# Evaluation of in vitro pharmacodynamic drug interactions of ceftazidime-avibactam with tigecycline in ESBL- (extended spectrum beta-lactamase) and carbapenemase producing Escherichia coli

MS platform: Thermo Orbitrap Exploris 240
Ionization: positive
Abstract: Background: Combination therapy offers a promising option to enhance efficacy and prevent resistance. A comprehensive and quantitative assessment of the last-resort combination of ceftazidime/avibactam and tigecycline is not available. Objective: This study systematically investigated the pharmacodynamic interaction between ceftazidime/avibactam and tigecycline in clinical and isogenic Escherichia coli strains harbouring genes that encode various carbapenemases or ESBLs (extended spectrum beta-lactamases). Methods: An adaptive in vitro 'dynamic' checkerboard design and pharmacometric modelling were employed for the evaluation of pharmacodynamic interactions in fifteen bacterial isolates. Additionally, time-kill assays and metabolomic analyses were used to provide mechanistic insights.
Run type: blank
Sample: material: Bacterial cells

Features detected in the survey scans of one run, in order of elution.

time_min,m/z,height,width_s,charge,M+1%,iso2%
11.14,176.0816,1.4e4,56,-,-,-
11.14,164.1279,1.2e4,18,-,-,-
11.15,244.1370,1.8e4,202,-,-,-
11.15,186.1123,1.4e4,20,-,-,-
11.17,149.0707,1.6e4,62,-,-,-
11.17,158.0922,1.5e4,132,-,-,-
11.18,194.1173,1.5e5,43,-,-,-
11.18,167.0812,2.0e4,43,-,-,-
11.18,156.1210,1.5e4,11,-,-,-
11.18,174.1275,1.3e4,10,-,-,-
11.20,89.1072,1.4e4,71,-,-,-
11.21,61.0395,1.5e4,33,-,-,-
11.21,66.0337,1.5e4,20,-,-,-
11.23,128.0704,2.3e5,191,-,-,-
11.24,74.0963,3.2e5,18,-,-,-
11.24,103.1228,2.3e5,38,-,-,-
11.24,140.0703,3.1e4,20,-,-,-
11.24,393.2970,1.5e4,43,-,-,-
11.24,208.1078,1.5e4,57,-,-,-
11.26,223.9881,1.7e4,56,-,-,-
11.26,336.3103,1.4e4,46,-,-,-
11.26,118.1224,1.3e4,6,-,-,-
11.26,194.0921,1.3e4,9,-,-,-
11.28,193.0969,1.6e4,71,-,-,-
11.28,163.0976,1.4e4,20,-,-,-
11.29,195.1125,4.1e4,13,-,-,-
11.31,494.8110,1.5e5,18,1,13,-
11.31,303.8833,5.8e4,17,-,-,-
11.31,171.1377,1.7e4,142,-,-,-
11.31,468.8156,1.5e4,10,-,-,-
11.31,535.8376,1.5e4,10,-,-,-
11.31,84.0554,1.2e4,36,-,-,-
11.32,74.0599,2.3e5,13,1,5,-
11.32,130.0497,1.8e5,196,-,-,-
11.32,162.0759,1.7e4,116,-,-,-
11.32,142.0973,1.5e4,139,-,-,-
11.32,686.1994,1.3e4,37,-,-,-
11.32,271.1843,1.3e4,37,-,-,-
11.34,308.0906,1.8e4,17,-,-,-
11.34,202.1911,1.3e4,8,-,-,-
